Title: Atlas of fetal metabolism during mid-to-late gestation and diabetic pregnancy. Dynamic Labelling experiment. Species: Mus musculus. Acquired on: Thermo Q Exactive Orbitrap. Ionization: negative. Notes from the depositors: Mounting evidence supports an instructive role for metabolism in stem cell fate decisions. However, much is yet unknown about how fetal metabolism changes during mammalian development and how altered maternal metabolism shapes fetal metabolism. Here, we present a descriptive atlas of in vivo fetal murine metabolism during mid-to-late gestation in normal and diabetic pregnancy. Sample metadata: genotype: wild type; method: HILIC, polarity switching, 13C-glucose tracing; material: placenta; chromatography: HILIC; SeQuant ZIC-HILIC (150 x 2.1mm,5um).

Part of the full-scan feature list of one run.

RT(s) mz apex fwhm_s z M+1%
1309 232.949 5.4e4 217 - -
1309 566.839 4.0e4 234 1 33
1309 214.926 2.7e4 250 - -
1309 392.875 2.7e4 231 - -
1309 366.046 1.6e4 231 - -
1309 444.024 1.2e4 115 - -
1309 198.948 1.2e4 207 - -
1309 441.851 1.1e4 29 - -
1309 518.817 8.6e3 43 - -
1309 259.920 8.4e3 29 - -
1312 154.971 1.0e5 224 - -
1312 310.914 5.3e4 296 - -
1312 354.902 2.2e4 260 - -
1312 212.974 1.3e4 197 - -
1312 474.823 1.2e4 188 - -
1312 426.823 7.7e3 36 - -
1316 662.827 1.7e4 95 - -
1319 194.964 4.1e4 231 - -
1319 334.884 1.2e4 191 - -
1319 197.092 1.0e4 69 - -
1319 465.811 8.7e3 23 - -
1319 125.023 8.5e3 46 - -
1319 133.051 7.7e3 20 - -
1319 213.149 6.7e3 39 - -
1322 447.995 3.4e4 270 - -
1322 136.948 2.0e4 379 - -
1322 233.936 1.8e4 260 - -
1322 274.918 1.1e4 161 - -
1322 162.892 8.1e3 23 - -
1329 120.971 2.4e5 334 - -
1329 492.834 3.2e4 244 - -
1329 234.956 2.1e4 263 - -
1332 310.885 1.6e4 354 - -
1332 166.046 1.5e4 395 - -
1332 172.982 1.0e4 82 - -
1332 196.948 8.4e3 82 - -
1332 596.763 7.9e3 16 - -
1332 254.943 7.8e3 29 - -
1335 272.929 1.4e4 320 - -
1335 333.895 1.1e4 224 - -
1335 442.831 9.5e3 59 - -
1335 314.910 8.3e3 79 - -
1339 294.923 2.4e4 260 - -
1339 272.941 1.2e4 132 - -
1339 256.923 8.0e3 59 - -
1342 94.008 1.1e4 144 - -
1342 347.858 9.7e3 63 - -
1342 340.908 9.5e3 39 - -
1342 118.941 8.6e3 42 - -
1342 152.001 7.5e3 16 - -
1342 277.900 7.5e3 33 - -
1342 103.002 7.3e3 49 - -
1345 194.951 2.1e5 347 - -
1345 173.969 1.5e4 250 - -
1345 96.996 1.4e4 296 - -
1345 306.921 1.1e4 46 - -
1345 448.837 8.5e3 33 - -
1348 134.984 5.1e4 375 - -
1348 436.839 1.1e4 227 - -
1352 354.890 1.6e4 240 - -
1352 356.865 1.0e4 56 - -
1352 432.826 8.4e3 46 - -
1355 176.941 9.5e4 361 - -
1355 414.857 2.2e4 240 - -
1358 366.850 1.5e4 244 - -
1358 71.012 9.3e3 86 - -
1358 99.007 9.0e3 40 - -
1358 330.929 7.6e3 27 - -
1358 158.907 7.3e3 39 - -
1362 228.069 1.2e4 426 - -
1365 311.913 8.9e3 23 - -
1368 94.982 1.2e4 30 - -
1372 114.950 3.1e4 221 - -
1375 125.034 5.2e4 131 - -
1375 95.024 2.9e4 88 - -
1375 152.045 2.3e4 65 - -
1375 110.071 2.2e4 649 - -
1375 164.045 2.1e4 75 - -
1375 97.039 2.1e4 102 - -
1375 483.946 1.7e4 20 - -
1375 250.036 1.7e4 72 - -
1375 100.003 1.4e4 167 - -
1375 141.029 1.2e4 105 - -
1378 206.046 1.4e5 336 - -
1378 173.956 1.0e5 23 1 17
1378 414.844 8.3e4 323 - -
1378 155.946 7.3e4 23 - -
1378 174.953 6.6e4 26 - -
1378 122.035 6.0e4 56 - -
1378 436.826 5.9e4 350 - -
1378 290.029 5.4e4 401 - -
1378 134.972 5.0e4 414 - -
1378 156.943 4.0e4 29 - -
1378 156.954 3.5e4 26 - -
1378 121.039 3.1e4 72 - -
1378 272.018 2.8e4 39 - -
1378 108.019 2.5e4 32 - -
1378 360.887 2.4e4 23 - -
1378 119.024 2.2e4 69 - -
1378 123.019 2.1e4 72 - -
1378 393.956 2.1e4 16 - -
1378 166.046 2.0e4 49 - -
1378 234.932 2.0e4 364 - -
1378 151.050 1.6e4 72 - -
1378 150.030 1.6e4 101 - -
1378 395.089 1.4e4 17 - -
1378 120.019 1.3e4 43 - -
1378 430.818 1.3e4 300 - -
1381 325.183 2.2e5 16 1 18
1381 232.924 2.2e5 23 - -
1381 305.215 2.0e5 16 - -
1381 227.201 1.8e5 16 - -
1381 281.248 1.4e5 16 - -
1381 207.138 1.3e5 13 - -
1381 339.199 1.1e5 16 - -
1381 253.144 9.8e4 13 - -
1381 392.862 8.4e4 279 1 24
1381 473.281 8.0e4 16 - -
1381 319.230 7.6e4 16 - -
1381 234.149 5.6e4 13 - -
1381 269.248 5.5e4 16 - -
1381 194.939 5.2e4 39 - -
1381 281.150 4.7e4 19 - -
1381 118.003 4.1e4 16 - -
1381 292.891 4.0e4 36 - -
1381 299.258 3.7e4 16 - -
1381 194.081 3.2e4 26 - -
1381 286.911 3.1e4 19 - -
1381 133.990 3.0e4 16 - -
1381 233.923 3.0e4 29 - -
1381 176.894 2.7e4 19 - -
1381 151.075 2.7e4 13 - -
1381 271.227 2.2e4 13 - -
1381 199.006 2.2e4 23 - -
1381 177.902 1.8e4 19 - -
1381 518.818 1.7e4 39 - -
1381 525.971 1.6e4 263 - -
1381 196.909 1.5e4 23 - -
1381 191.056 1.4e4 52 - -
1381 436.868 1.3e4 266 - -
1381 176.928 1.2e4 26 - -
1381 103.039 1.1e4 273 - -
1385 170.117 2.0e5 26 1 9
1385 220.146 1.3e5 16 - -
1385 226.180 1.0e5 16 - -
1385 297.152 9.8e4 16 - -
1385 208.934 7.8e4 23 - -
1385 148.050 6.7e4 36 - -
1385 273.883 6.5e4 29 - -
1385 134.035 6.3e4 52 - -
1385 136.050 5.4e4 42 - -
1385 240.870 5.3e4 55 - -
1385 276.196 4.7e4 13 - -
1385 163.061 3.5e4 49 - -
1385 237.870 3.5e4 59 - -
1385 380.861 3.1e4 26 - -
1385 234.871 2.9e4 62 - -
1385 210.931 2.7e4 23 - -
1385 189.077 2.4e4 32 - -
1385 420.854 2.2e4 19 - -
1385 160.050 2.2e4 49 - -
1385 398.872 2.1e4 29 - -
1385 236.869 2.1e4 62 - -
1385 133.039 2.1e4 55 - -
1385 310.902 1.9e4 33 - -
1385 161.045 1.6e4 92 - -
1385 135.055 1.6e4 105 - -
1385 134.893 1.6e4 39 - -
1385 321.894 1.3e4 26 - -
1385 418.859 1.2e4 32 - -
1385 116.034 1.2e4 470 - -
1385 585.939 1.2e4 39 - -
1385 154.061 1.1e4 49 - -
1388 109.039 2.0e5 79 1 6
1388 132.055 1.2e5 46 - -
1388 107.035 1.1e5 42 - -
1388 235.181 1.1e5 13 - -
1388 484.878 9.2e4 26 1 28
1388 331.267 8.7e4 59 1 18
1388 133.065 7.3e4 16 - -
1388 105.044 6.4e4 49 - -
1388 388.891 5.9e4 29 1 17
1388 145.051 5.7e4 29 - -
1388 118.040 4.7e4 42 - -
1388 108.020 4.6e4 33 - -
1388 350.860 4.1e4 26 3 65
1388 131.035 4.1e4 26 - -
1388 150.066 4.1e4 52 - -
1388 140.985 3.0e4 23 - -
1388 175.061 3.0e4 36 - -
1388 110.035 3.0e4 115 - -
1388 143.914 2.7e4 26 - -
1388 92.024 2.7e4 59 - -
1388 496.836 2.5e4 36 - -
1388 162.066 2.5e4 62 - -
1388 124.050 2.4e4 82 - -
1388 274.880 2.4e4 32 - -
1388 242.872 2.4e4 52 - -
1388 144.055 2.2e4 49 - -
1388 155.001 1.7e4 46 - -
1388 315.848 1.7e4 32 - -
1388 202.072 1.6e4 49 - -
1388 316.846 1.5e4 39 - -
1388 116.024 1.4e4 36 - -
1388 142.122 1.4e4 23 - -
1388 359.879 1.3e4 79 - -
1388 127.014 1.1e4 154 - -
1391 136.942 9.7e4 33 - -
1391 91.029 6.3e4 112 - -
1391 130.040 5.5e4 165 - -
1391 121.051 4.4e4 59 - -
1391 107.024 3.9e4 59 - -
1391 133.051 3.4e4 178 - -
1391 127.947 3.1e4 32 - -
1391 248.972 3.0e4 16 - -
1391 338.894 2.4e4 79 - -
1391 147.066 2.3e4 46 - -
1391 146.035 2.2e4 32 - -
1391 186.077 2.2e4 46 - -
1391 466.868 2.1e4 23 - -
1391 357.883 1.5e4 92 - -
1391 354.920 1.4e4 309 - -
1391 140.009 1.4e4 105 - -
1391 556.802 1.0e4 23 - -
1394 123.901 8.5e4 36 - -
1394 396.864 4.3e4 66 - -
1394 125.899 3.6e4 29 - -
1394 432.898 3.0e4 39 - -
1394 588.852 2.9e4 36 - -
1394 183.080 2.3e4 16 - -
1394 562.855 1.9e4 33 - -
1394 108.055 1.6e4 175 - -
1394 111.055 1.5e4 198 - -
1394 414.874 1.2e4 46 - -
1394 183.066 1.2e4 165 - -
1394 72.008 1.0e4 36 - -
1397 184.937 4.6e4 149 - -
1397 510.875 4.6e4 42 1 35
1397 335.901 4.5e4 92 - -
1397 186.517 3.6e4 46 - -
1397 411.089 2.6e4 46 - -
1397 141.002 2.2e4 85 - -
1397 492.865 1.9e4 29 - -
1397 187.515 1.9e4 40 - -
1397 186.932 1.8e4 129 - -
1397 474.841 1.7e4 29 - -
1397 395.868 1.3e4 49 - -
1397 141.066 9.2e3 33 - -
1397 135.080 8.6e3 26 - -
1401 109.941 3.6e4 135 - -
1401 343.062 3.4e4 56 - -
1401 111.936 1.6e4 142 - -
1401 276.943 1.5e4 316 - -
1401 107.933 1.1e4 20 - -
1401 436.856 9.4e3 43 - -
1404 137.939 1.9e5 146 - -
1404 114.935 1.7e5 63 - -
1404 336.898 1.6e5 102 1 26
1404 116.933 7.2e4 56 - -
1404 139.937 2.5e4 149 - -
1404 292.062 1.7e4 46 - -
1404 162.892 1.6e4 122 - -
1404 110.938 1.3e4 73 - -
1404 157.061 1.2e4 96 - -
1404 200.911 9.8e3 79 - -
1404 234.913 9.0e3 13 - -
1407 396.025 7.1e4 109 1 12
1407 132.928 9.8e3 268 - -
1407 614.849 9.4e3 17 - -
1411 160.891 1.2e4 86 - -
1411 196.064 1.0e4 66 - -
1411 292.203 7.5e3 23 - -
1414 166.046 2.1e4 69 - -
1414 540.830 1.3e4 176 - -
1414 518.847 1.3e4 136 - -
1414 152.037 1.2e4 69 - -
1417 159.893 1.2e4 99 - -
1420 167.053 2.1e4 76 - -
1424 462.995 1.3e4 47 - -
1424 573.981 9.4e3 209 - -
1427 464.996 1.1e4 30 - -
1427 473.281 8.5e3 46 - -
1427 145.086 7.4e3 66 - -
1427 154.061 6.7e3 30 - -
1430 306.972 4.5e4 59 - -
1430 441.870 1.6e4 156 - -
1430 544.845 1.1e4 139 - -
1430 442.868 8.7e3 70 - -
1430 153.054 7.5e3 36 - -
1434 108.020 2.9e4 50 - -
1434 124.006 1.9e4 119 - -
1434 387.019 9.8e3 46 - -
1434 309.171 9.2e3 106 - -
1437 403.029 5.1e4 59 1 21
1437 308.972 3.3e4 56 - -
1437 385.018 1.4e4 43 - -
1437 282.899 9.1e3 47 - -
1437 165.091 8.7e3 53 - -
1437 326.187 8.5e3 66 - -
1440 439.875 2.5e4 192 - -
1440 167.052 1.8e4 23 - -
1440 312.171 9.3e3 166 - -
1440 222.157 8.0e3 30 - -
1440 137.059 7.8e3 70 - -
1440 183.138 6.9e3 50 - -
1447 173.117 7.4e3 20 - -
1450 440.871 5.0e4 162 - -
1450 166.046 2.1e4 93 - -
1450 199.006 8.2e3 73 - -
1450 139.974 7.2e3 30 - -
1454 483.881 1.5e4 176 - -
1454 514.014 9.4e3 206 - -
1457 397.028 7.4e3 27 - -
1460 161.045 1.0e4 106 - -
1460 237.076 7.6e3 43 - -
1463 127.014 7.1e3 50 - -
1470 362.894 9.0e3 130 - -
1470 382.206 8.4e3 169 - -
1470 168.065 7.5e3 90 - -
1474 234.157 8.1e3 33 - -
1474 382.901 7.8e3 23 - -
1474 187.133 7.3e3 30 - -
1474 130.094 6.9e3 23 - -
1477 359.879 7.9e3 26 - -
1477 167.070 6.8e3 23 - -
1480 173.117 8.0e3 116 - -
1484 224.950 7.7e3 77 - -
1487 381.904 1.5e4 189 - -
1487 155.089 8.5e3 110 - -
1490 566.827 7.7e3 53 - -
1490 360.887 7.4e3 20 - -
1493 257.239 1.0e4 136 - -
1493 159.101 7.1e3 27 - -
1497 418.186 8.5e3 156 - -
1500 424.911 1.1e4 120 - -
1500 345.938 9.5e3 103 - -
1500 248.973 9.4e3 100 - -
1500 100.925 7.6e3 43 - -
1500 588.852 7.3e3 27 - -
1504 405.904 9.3e3 100 - -
1504 485.878 7.4e3 23 - -
1504 183.138 7.4e3 30 - -
1504 139.974 6.4e3 30 - -
1507 108.020 2.9e4 113 - -
1507 303.927 1.0e4 229 - -
1507 130.050 7.4e3 63 - -
1507 502.846 6.8e3 37 - -
1510 210.079 8.3e3 40 - -
1510 329.895 8.2e3 37 - -
1510 158.081 7.7e3 70 - -
1513 172.105 7.4e3 110 - -
1513 202.072 7.1e3 50 - -
1513 239.129 7.0e3 30 - -
1517 114.935 5.4e4 17 - -
1517 82.960 7.8e3 17 - -
1517 120.044 7.1e3 30 - -
1520 212.092 7.9e3 120 - -
1520 135.080 7.7e3 80 - -
1523 180.102 8.7e3 97 - -
1523 135.066 8.3e3 60 - -
1523 240.087 7.1e3 20 - -
1523 214.071 6.4e3 20 - -
1527 146.035 1.0e4 162 - -
1527 263.946 9.0e3 222 - -
1527 188.092 7.3e3 50 - -
1527 211.060 7.1e3 47 - -
1530 323.913 1.1e4 80 - -
1530 109.933 8.1e3 40 - -
1530 174.954 6.7e3 76 - -
1530 150.030 6.6e3 23 - -
1533 277.144 9.4e3 139 - -
1533 298.129 7.2e3 23 - -
1533 311.113 6.9e3 46 - -
1537 356.171 6.5e3 26 - -
1540 484.835 7.1e3 27 - -
1540 114.055 6.8e3 27 - -
1543 222.157 7.1e3 33 - -
1543 237.108 7.0e3 40 - -
1543 285.270 6.5e3 33 - -
1547 96.055 8.0e3 30 - -
1547 139.075 7.8e3 70 - -
1550 158.081 8.4e3 43 - -
1560 316.889 6.7e3 27 - -
1566 180.102 7.6e3 37 - -
1566 216.088 7.1e3 66 - -
1566 116.070 6.3e3 33 - -
1570 155.089 7.6e3 83 - -
1570 292.203 6.2e3 26 - -
1573 239.092 8.9e3 149 - -
1573 96.055 8.4e3 53 - -
1576 323.913 8.9e3 30 - -
1576 183.066 8.2e3 20 - -
1576 141.066 8.1e3 130 - -
1576 120.971 7.1e3 13 - -
1580 502.845 7.2e3 76 - -
1580 239.129 7.0e3 27 - -
1583 145.086 8.1e3 93 - -
1590 166.046 2.5e4 176 - -
1590 103.002 7.8e3 79 - -
1590 356.171 7.4e3 16 - -
